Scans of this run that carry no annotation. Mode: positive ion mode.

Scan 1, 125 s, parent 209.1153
107.9973	36
121.0293	55
139.1605	33
149.0596	199
186.9654	189
203.9385	174
209.1145	999

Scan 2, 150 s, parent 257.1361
112.0752	101
129.1023	56
138.1505	55
140.0690	517
257.1363	999

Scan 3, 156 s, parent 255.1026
84.9601	292
122.9194	63
158.9280	271
176.9386	158
204.9333	302
214.9169	74
232.9288	543
250.9396	315
255.1020	999

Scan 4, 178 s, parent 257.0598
56.9372	61
56.9654	161
66.8927	55
70.9622	58
84.9602	69
140.0683	999
144.9514	77
211.0279	580
211.1861	77
229.0389	390

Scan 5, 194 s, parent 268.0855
171.0333	89
189.0438	84
209.0487	45
227.0592	541
245.0696	999
263.0805	469

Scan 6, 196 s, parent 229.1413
70.0655	999
84.9602	53

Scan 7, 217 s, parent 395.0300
60.9756	42
60.9954	48
89.0601	174
118.0183	53
349.8145	56
352.0156	57
367.0378	845
385.0488	999
386.0496	61

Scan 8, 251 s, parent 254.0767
133.0648	643
231.0613	342
232.0813	82
236.0664	108
250.0945	80
254.0765	999

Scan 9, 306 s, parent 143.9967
56.9652	43
62.9294	89
79.0181	231
84.9598	740
88.0232	126
97.0077	104
102.9703	129
103.9556	70
116.9718	60
120.0236	138
120.9647	73
120.9806	45
121.9661	556
122.0192	999

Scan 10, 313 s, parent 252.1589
57.0705	38
84.9597	84
98.9842	877
224.1279	272
252.1592	999

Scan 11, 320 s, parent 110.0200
77.9989	95
81.0336	261
87.0041	999
88.0042	119
96.0092	94
97.0095	65

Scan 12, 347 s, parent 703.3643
80.0010	46
141.0703	47
143.0849	51
183.1165	200
184.1241	110
236.7813	52
256.2129	51
266.1901	999
267.1933	89
326.2123	345
327.2132	54
663.8844	61

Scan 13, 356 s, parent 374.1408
275.0728	95
291.1043	43
319.0639	114
335.0943	254
351.1252	999
352.1265	100

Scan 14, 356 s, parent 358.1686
295.0643	48
335.1523	999
335.1901	43
353.1631	294
354.1640	40

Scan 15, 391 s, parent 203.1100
84.9598	41
97.0285	44
111.9689	151
129.9789	92
161.0962	284
175.0979	49
175.1115	66
185.0965	151
203.1067	999

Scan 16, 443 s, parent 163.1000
72.9374	333
90.9478	93
105.0335	40
113.9637	999
131.9743	436
154.9903	43
163.0978	378

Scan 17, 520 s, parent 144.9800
62.9294	191
103.9555	111
121.9661	999
144.9822	54

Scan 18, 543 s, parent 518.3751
229.0960	50
249.0668	161
261.2491	43
305.1295	270
320.2660	43
361.1931	999
362.1944	62
417.2552	519
473.3180	259
513.3375	50

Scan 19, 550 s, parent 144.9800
62.9294	177
103.9555	102
121.9661	999
144.9822	50

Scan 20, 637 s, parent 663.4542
57.0704	458
91.0679	65
327.0773	272
380.3842	78
383.1412	617
437.7568	57
439.2029	719
444.7417	70
495.2666	999
551.3322	455
607.3973	84

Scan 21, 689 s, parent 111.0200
88.0042	999
89.0022	213
97.0095	489
98.0072	174

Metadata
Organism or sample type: Homo sapiens
MS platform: Q Exactive
Study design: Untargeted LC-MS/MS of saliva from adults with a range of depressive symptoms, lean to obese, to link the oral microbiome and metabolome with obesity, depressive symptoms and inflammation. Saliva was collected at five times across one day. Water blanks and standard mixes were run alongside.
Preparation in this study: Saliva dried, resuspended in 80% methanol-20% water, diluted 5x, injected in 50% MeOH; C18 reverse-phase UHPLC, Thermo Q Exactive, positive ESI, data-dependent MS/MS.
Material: saliva
Extract: 80% methanol
Time: waking
Data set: SEED - Saliva Dataset
MassIVE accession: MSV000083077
